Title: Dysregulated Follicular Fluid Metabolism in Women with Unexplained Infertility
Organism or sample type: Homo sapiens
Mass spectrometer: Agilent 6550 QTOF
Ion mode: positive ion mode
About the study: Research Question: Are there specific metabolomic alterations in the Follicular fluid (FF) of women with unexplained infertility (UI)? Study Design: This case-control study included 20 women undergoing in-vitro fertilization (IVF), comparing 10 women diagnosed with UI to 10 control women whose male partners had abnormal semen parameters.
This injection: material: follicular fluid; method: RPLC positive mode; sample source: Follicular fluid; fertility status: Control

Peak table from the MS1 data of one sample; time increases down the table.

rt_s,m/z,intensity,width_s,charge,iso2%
343,370.2737,4.3e3,16,-,-
343,271.1727,3.9e3,17,-,-
343,467.2225,3.4e3,27,-,-
343,324.1745,3.0e3,34,-,-
343,298.1942,2.7e3,24,-,-
343,273.1062,2.2e3,73,-,-
343,250.0829,2.2e3,16,-,-
347,309.2224,1.2e4,16,-,-
347,333.1623,1.1e4,23,-,-
347,290.2277,1.0e4,16,-,-
347,607.3948,9.8e3,13,-,-
347,237.1082,9.4e3,27,-,-
347,158.0700,8.5e3,20,-,-
347,173.0930,7.8e3,20,-,-
347,216.1349,6.4e3,27,-,-
347,621.3429,6.0e3,23,-,-
347,175.1089,5.5e3,30,-,-
347,157.0641,5.5e3,20,-,-
347,144.0546,5.0e3,23,-,-
347,145.0623,4.9e3,43,-,-
347,476.2552,4.3e3,45,-,-
347,201.1237,4.3e3,26,-,-
347,428.2498,4.2e3,30,-,-
347,183.1348,3.9e3,60,-,-
347,472.2666,3.7e3,23,-,-
347,431.2004,3.7e3,37,-,-
347,322.1759,3.6e3,23,-,-
347,444.2368,3.0e3,27,-,-
347,296.2076,2.6e3,20,-,-
347,131.0472,2.5e3,24,-,-
347,623.3415,2.2e3,13,-,-
347,213.0647,2.0e3,23,-,-
350,281.0978,1.4e4,33,1,-
350,501.3461,1.0e4,27,1,-
350,193.1340,7.0e3,13,-,-
350,345.1846,6.7e3,27,-,-
350,184.1665,5.8e3,20,-,-
350,413.1715,4.3e3,36,-,-
350,193.1548,4.0e3,99,-,-
350,153.1248,3.9e3,123,-,-
350,253.1410,3.5e3,23,-,-
350,444.2751,3.4e3,13,-,-
350,207.1347,3.3e3,49,-,-
350,202.1043,3.2e3,20,-,-
350,337.1929,3.0e3,34,-,-
350,790.3701,2.9e3,13,-,-
350,185.0928,2.7e3,67,-,-
350,308.2384,2.4e3,16,-,-
353,369.1646,1.2e4,33,1,-
353,375.1944,1.0e4,17,-,-
353,339.2315,9.4e3,20,-,-
353,244.2233,9.3e3,27,-,-
353,386.2361,9.0e3,17,-,-
353,458.2289,8.2e3,33,1,-
353,466.2164,7.6e3,30,-,-
353,391.1895,7.0e3,17,-,-
353,147.0621,4.9e3,33,-,-
353,263.0874,3.0e3,34,-,-
353,304.1935,2.5e3,16,-,-
353,145.0465,2.2e3,20,-,-
356,359.1988,1.5e4,20,-,-
356,177.0857,1.4e4,23,-,-
356,158.1877,1.1e4,17,-,-
356,255.1188,8.9e3,54,-,-
356,209.1500,8.6e3,79,-,-
356,191.1032,7.2e3,39,-,-
356,320.2166,7.0e3,17,-,-
356,333.1995,6.5e3,23,-,-
356,124.1110,5.5e3,13,-,-
356,277.1756,5.0e3,39,-,-
356,165.1245,4.4e3,106,-,-
356,136.0814,3.9e3,33,-,-
356,536.2049,3.9e3,36,-,-
356,239.1590,3.2e3,17,-,-
356,207.0967,3.1e3,20,-,-
356,129.0523,3.0e3,29,-,-
356,170.0934,2.9e3,13,-,-
360,301.1622,1.2e4,17,1,-
360,338.2276,9.6e3,26,-,-
360,385.2390,8.8e3,14,-,-
360,318.1879,8.3e3,23,-,-
360,283.1468,5.2e3,23,-,-
360,255.2052,4.2e3,36,-,-
360,414.2061,2.9e3,23,-,-
360,330.1867,2.8e3,33,-,-
363,197.0935,1.3e4,30,1,-
363,400.2515,9.9e3,13,-,-
363,491.1116,8.5e3,36,1,-
363,105.0320,6.4e3,30,-,-
363,202.2131,6.1e3,33,-,-
363,143.9967,4.9e3,293,-,-
363,319.1842,4.8e3,26,-,-
363,125.0944,4.7e3,48,-,-
363,142.1201,3.9e3,30,-,-
363,263.1587,3.0e3,123,-,-
363,401.1541,2.6e3,23,-,-
363,277.1388,2.0e3,23,-,-
367,516.2956,6.4e3,16,-,-
367,342.2435,6.3e3,13,-,-
367,100.0792,4.8e3,192,-,-
367,489.3091,4.0e3,17,-,-
367,517.3033,3.9e3,17,-,-
367,317.1655,3.6e3,40,-,-
367,264.1855,3.3e3,16,-,-
367,527.3618,3.2e3,16,-,-
367,493.2559,3.1e3,13,-,-
367,402.2214,2.9e3,23,-,-
367,115.0730,2.6e3,39,-,-
367,382.2528,2.4e3,39,-,-
367,409.2156,2.2e3,16,-,-
370,400.2832,1.3e4,23,1,-
370,629.3923,1.2e4,26,1,-
370,565.3537,1.0e4,20,-,-
370,243.0980,9.0e3,26,-,-
370,420.2317,8.9e3,16,-,-
370,383.2576,8.8e3,16,-,-
370,275.1243,8.1e3,26,-,-
370,114.1260,7.7e3,13,-,-
370,186.1820,7.3e3,46,-,-
370,191.0826,4.5e3,42,-,-
370,187.1086,3.1e3,137,-,-
370,403.2247,2.7e3,33,-,-
373,136.1102,1.2e4,23,-,-
373,140.1053,1.0e4,20,-,-
373,352.2075,9.7e3,26,-,-
373,414.2670,7.7e3,23,-,-
373,329.1317,7.4e3,26,-,-
373,643.3727,6.7e3,16,-,-
373,179.1396,5.3e3,96,-,-
373,523.2695,4.7e3,20,-,-
373,284.9974,4.6e3,29,-,-
373,197.1500,4.4e3,45,-,-
373,518.3099,4.2e3,20,-,-
373,215.1035,3.2e3,23,-,-
373,158.0951,2.9e3,16,-,-
373,442.3075,2.6e3,20,-,-
373,307.1502,2.6e3,13,-,-
376,112.1105,1.3e4,16,-,-
376,376.0957,9.9e3,26,-,-
376,331.0388,6.7e3,29,-,-
376,491.2514,6.7e3,26,1,-
376,138.1256,5.9e3,13,-,-
376,193.1338,5.4e3,19,-,-
376,309.2010,5.3e3,33,-,-
376,353.0204,4.9e3,23,-,-
376,419.2556,4.6e3,32,-,-
376,267.1910,4.4e3,42,-,-
376,349.1941,3.3e3,42,-,-
376,217.1187,3.2e3,92,-,-
376,189.1240,3.1e3,125,-,-
376,448.2820,3.1e3,30,-,-
376,149.1053,3.1e3,16,-,-
376,441.1377,2.9e3,33,-,-
376,229.0837,2.6e3,13,-,-
376,166.0757,2.2e3,20,-,-
379,201.0411,1.2e4,165,-,-
379,451.2451,9.6e3,13,-,-
379,296.2144,9.4e3,33,-,-
379,362.2520,7.2e3,13,-,-
379,403.1704,7.1e3,37,-,-
379,502.2978,6.4e3,22,-,-
379,293.1049,6.3e3,22,-,-
379,375.1812,4.9e3,22,-,-
379,265.1033,4.8e3,49,-,-
379,227.1741,4.7e3,16,-,-
379,237.1804,4.5e3,39,-,-
379,223.1657,4.4e3,59,-,-
379,283.1846,4.0e3,30,-,-
379,336.2141,3.9e3,71,-,-
379,396.2677,3.7e3,22,-,-
379,262.2334,3.3e3,33,-,-
379,247.1648,3.0e3,63,-,-
379,181.1558,3.0e3,59,-,-
379,257.1138,2.9e3,16,-,-
379,307.1863,2.7e3,76,-,-
379,368.2372,2.6e3,19,-,-
379,289.1735,2.6e3,47,-,-
379,233.1506,2.5e3,76,-,-
379,321.2008,2.5e3,82,-,-
379,151.1453,2.4e3,26,-,-
383,449.2650,1.5e4,13,-,-
383,429.1849,8.8e3,52,1,-
383,427.2838,8.4e3,13,-,-
383,301.2020,8.3e3,22,-,-
383,385.1594,6.3e3,49,-,-
383,150.1253,4.9e3,33,-,-
383,371.2715,4.2e3,39,-,-
383,301.1732,4.2e3,23,-,-
383,285.1795,4.0e3,33,-,-
383,377.1863,4.0e3,19,-,-
383,337.2158,3.9e3,13,-,-
383,532.3259,3.7e3,13,-,-
383,237.1578,3.5e3,16,-,-
383,285.2129,3.5e3,45,-,-
383,583.3140,3.3e3,13,-,-
383,211.1654,3.1e3,86,-,-
383,371.1893,3.1e3,16,-,-
383,202.1045,3.0e3,16,-,-
383,339.1735,3.0e3,22,-,-
383,420.1961,2.5e3,16,-,-
